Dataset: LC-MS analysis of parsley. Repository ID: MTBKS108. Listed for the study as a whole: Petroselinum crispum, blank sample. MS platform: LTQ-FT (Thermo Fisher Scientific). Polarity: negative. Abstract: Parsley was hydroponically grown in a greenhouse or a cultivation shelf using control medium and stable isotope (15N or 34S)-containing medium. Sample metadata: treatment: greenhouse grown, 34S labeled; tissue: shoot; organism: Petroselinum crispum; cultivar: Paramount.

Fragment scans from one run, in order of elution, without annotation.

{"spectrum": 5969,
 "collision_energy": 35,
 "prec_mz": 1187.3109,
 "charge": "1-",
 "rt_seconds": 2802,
 "mz": [339.1351, 341.3146, 591.4976, 593.1893, 1001.8337, 1078.4211, 1106.0955, 1107.3259, 1124.6470, 1138.3623, 1142.4701, 1143.5259, 1155.9575, 1167.5039, 1168.2556, 1169.1448],
 "RelativeIntensity": [8, 4, 4, 100, 5, 6, 3, 3, 6, 3, 6, 10, 2, 2, 22, 26]}

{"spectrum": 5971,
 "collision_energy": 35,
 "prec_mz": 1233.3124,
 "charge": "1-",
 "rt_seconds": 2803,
 "mz": [432.2342, 569.3990, 695.1775, 1019.9905, 1106.3225, 1129.3156, 1132.5522, 1173.5199, 1212.7981],
 "RelativeIntensity": [38, 100, 21, 30, 72, 16, 13, 26, 32]}

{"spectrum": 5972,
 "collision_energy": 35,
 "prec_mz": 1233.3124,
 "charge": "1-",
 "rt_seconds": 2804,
 "mz": [732.8791, 734.4191, 911.1184, 981.3163, 1051.3669, 1057.5677, 1058.3314, 1189.5791, 1213.7781],
 "RelativeIntensity": [58, 23, 67, 23, 22, 25, 100, 34, 68]}

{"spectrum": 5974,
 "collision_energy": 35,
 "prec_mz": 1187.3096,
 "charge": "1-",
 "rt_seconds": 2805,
 "mz": [593.3683, 623.5122, 739.3986, 852.2070, 863.4630, 885.1216, 893.1289, 951.3125, 989.2424, 1043.2048, 1063.4172, 1168.1372, 1169.6536],
 "RelativeIntensity": [100, 4, 6, 3, 7, 2, 9, 12, 2, 12, 6, 5, 4]}

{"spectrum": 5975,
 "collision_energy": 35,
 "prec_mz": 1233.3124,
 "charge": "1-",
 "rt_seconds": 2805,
 "mz": [485.1073, 613.1301, 650.3961, 726.3737, 909.6395, 1009.3885, 1055.4436, 1073.1688, 1198.0896],
 "RelativeIntensity": [76, 72, 77, 100, 97, 47, 84, 76, 64]}

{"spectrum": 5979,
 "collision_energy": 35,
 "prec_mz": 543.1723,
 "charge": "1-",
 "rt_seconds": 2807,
 "mz": [377.2568, 385.1278, 403.2371, 421.1709, 525.2584],
 "RelativeIntensity": [3, 3, 31, 100, 2]}

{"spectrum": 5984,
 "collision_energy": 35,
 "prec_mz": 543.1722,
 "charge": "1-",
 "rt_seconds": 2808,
 "mz": [385.2014, 403.0984, 421.2075, 525.0953],
 "RelativeIntensity": [3, 23, 100, 3]}

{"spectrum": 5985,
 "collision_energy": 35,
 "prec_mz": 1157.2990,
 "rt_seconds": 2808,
 "mz": [523.5293, 542.9796, 563.1931, 593.3168, 811.1580, 861.2604, 887.2551, 913.1821, 957.3004, 995.3445, 1022.4410, 1063.6384, 1102.6875, 1112.5625, 1125.2043, 1127.4677, 1138.5035, 1139.3226],
 "RelativeIntensity": [7, 4, 100, 59, 4, 8, 4, 9, 3, 4, 14, 5, 18, 4, 10, 8, 4, 6]}

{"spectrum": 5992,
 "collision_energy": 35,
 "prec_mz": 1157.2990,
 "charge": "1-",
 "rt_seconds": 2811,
 "mz": [341.2476, 395.2607, 421.0133, 543.0290, 563.2351, 585.5436, 593.3318, 656.5647, 687.5337, 743.4013, 847.5884, 907.7299, 953.5131, 1039.1284, 1069.1077, 1073.3397, 1083.4805, 1109.3643],
 "RelativeIntensity": [11, 6, 5, 6, 100, 12, 31, 11, 6, 5, 6, 8, 8, 13, 19, 7, 13, 19]}

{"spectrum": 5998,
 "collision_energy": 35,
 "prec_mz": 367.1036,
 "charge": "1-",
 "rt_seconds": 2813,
 "mz": [119.0413, 161.1114, 163.0756, 202.9320, 304.9520, 307.0291, 323.1628, 325.2663, 335.3129],
 "RelativeIntensity": [73, 6, 100, 4, 4, 14, 2, 4, 3]}

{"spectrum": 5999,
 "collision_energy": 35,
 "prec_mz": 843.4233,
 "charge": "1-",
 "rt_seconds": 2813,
 "mz": [343.2795, 487.5455, 505.4668, 649.4122, 664.5666, 665.4276, 666.5140, 667.4115, 681.4152, 707.5473, 763.5032, 781.4904, 783.3783, 799.4597, 807.4918, 813.2016, 824.6396, 825.4159],
 "RelativeIntensity": [6, 3, 17, 5, 5, 33, 3, 35, 4, 3, 5, 6, 6, 3, 6, 10, 14, 100]}

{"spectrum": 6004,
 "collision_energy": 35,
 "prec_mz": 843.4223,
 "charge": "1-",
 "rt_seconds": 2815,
 "mz": [343.3664, 487.2854, 505.3153, 619.4713, 649.4735, 664.5613, 665.4400, 666.4985, 667.4896, 681.4493, 763.4415, 781.3570, 783.5069, 799.3647, 807.4515, 813.4835, 824.8497, 825.4904],
 "RelativeIntensity": [7, 3, 26, 2, 3, 4, 33, 3, 39, 3, 8, 9, 7, 4, 8, 10, 34, 100]}
